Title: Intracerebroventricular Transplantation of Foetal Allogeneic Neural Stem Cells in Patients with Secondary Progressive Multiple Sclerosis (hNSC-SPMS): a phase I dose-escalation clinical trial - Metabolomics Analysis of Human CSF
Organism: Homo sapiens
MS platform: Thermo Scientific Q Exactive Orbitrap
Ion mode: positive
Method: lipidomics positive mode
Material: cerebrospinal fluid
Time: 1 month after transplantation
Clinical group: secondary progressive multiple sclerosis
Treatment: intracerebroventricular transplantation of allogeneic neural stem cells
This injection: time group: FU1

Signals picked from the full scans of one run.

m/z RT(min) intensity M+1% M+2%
607.5660 3.42 7.1e4 - -
363.1568 3.42 4.6e4 - -
239.0758 3.42 3.3e4 - -
176.0233 3.42 2.3e4 - -
178.0501 3.42 2.2e4 - -
266.1198 3.42 2.1e4 - -
279.1232 3.42 2.1e4 - -
353.2669 3.42 2.0e4 - -
647.4589 3.44 8.8e4 - -
279.1845 3.44 3.2e4 - -
738.5916 3.44 2.9e4 74 -
1055.2988 3.47 3.1e4 100 -
1054.2978 3.47 2.6e4 - -
284.9725 3.51 1.8e5 - -
382.1708 3.51 4.1e4 - -
1130.3158 3.51 3.5e4 - -
236.0727 3.51 3.4e4 - -
628.9587 3.51 3.3e4 - -
597.0111 3.51 3.3e4 - -
562.9296 3.51 3.2e4 - -
316.9205 3.51 3.0e4 - -
1128.3154 3.51 3.0e4 103 -
694.9878 3.51 2.6e4 - -
665.5689 3.51 2.2e4 - -
156.0422 3.51 2.0e4 - -
660.6142 3.53 1.2e5 48 16
530.9821 3.53 8.5e4 - -
400.1812 3.53 7.8e4 - -
202.9694 3.53 5.8e4 - -
685.6361 3.53 3.2e4 - -
136.9402 3.53 2.9e4 - -
1204.3342 3.53 2.9e4 - -
679.0140 3.53 2.0e4 - -
144.1020 3.53 1.7e4 - -
381.2977 3.55 2.0e4 - -
699.6501 3.57 2.6e4 - -
480.9267 3.57 2.5e4 - -
657.6049 3.57 2.0e4 - -
202.0676 3.57 1.6e4 - -
727.6817 3.60 6.4e4 56 -
674.6301 3.60 4.4e4 49 -
441.2250 3.62 1.9e5 - -
423.2142 3.62 9.2e4 28 -
433.0049 3.62 6.4e4 - -
768.7075 3.62 6.0e4 - -
782.7235 3.62 5.1e4 - -
220.1696 3.62 1.7e4 - -
493.1011 3.62 1.6e4 - -
796.7386 3.64 9.0e4 57 -
804.7109 3.64 5.9e4 52 -
964.7394 3.64 3.4e4 - -
453.2250 3.64 2.5e4 - -
372.3192 3.64 1.4e4 - -
493.4085 3.64 1.4e4 - -
381.1673 3.66 1.7e5 - -
769.6740 3.66 1.3e5 61 28
489.2251 3.66 1.2e5 30 -
810.7544 3.66 6.8e4 65 -
822.7539 3.66 4.2e4 - -
848.7695 3.66 2.9e4 - -
383.2218 3.66 2.4e4 - -
734.3896 3.66 2.1e4 - -
271.2268 3.66 1.5e4 - -
824.7701 3.68 1.0e5 51 -
300.9465 3.68 9.1e4 - -
483.2721 3.68 7.9e4 - -
274.2741 3.68 5.8e4 - -
442.2284 3.68 5.3e4 - -
218.9434 3.68 3.7e4 - -
462.2937 3.68 3.6e4 - -
876.8003 3.68 3.6e4 - -
366.9757 3.68 3.5e4 - -
382.9496 3.68 2.7e4 - -
457.1367 3.68 2.3e4 - -
559.4940 3.68 2.3e4 - -
441.1897 3.68 1.9e4 - -
551.5034 3.68 1.7e4 - -
706.2105 3.68 1.4e4 - -
902.8168 3.70 4.6e4 69 -
850.7852 3.70 3.6e4 - -
838.7858 3.70 2.8e4 - -
547.2251 3.70 2.2e4 - -
878.8141 3.70 1.7e4 - -
373.0809 3.70 1.5e4 - -
968.7697 3.73 5.1e4 88 -
321.3154 3.73 5.0e4 - -
852.8014 3.73 3.7e4 60 -
721.4138 3.73 1.8e4 - -
546.4000 3.73 1.2e4 - -
1117.9987 3.75 1.7e4 - -
614.4835 3.75 1.6e4 - -
421.2504 3.75 1.6e4 - -
357.1398 3.75 1.2e4 - -
374.2326 3.75 1.2e4 - -
173.0962 3.77 4.1e4 - -
679.0142 3.77 1.8e4 - -
270.0018 3.77 1.6e4 - -
972.8991 3.79 7.2e4 74 45
316.3212 3.79 3.5e4 - -
387.1804 3.79 1.8e4 - -
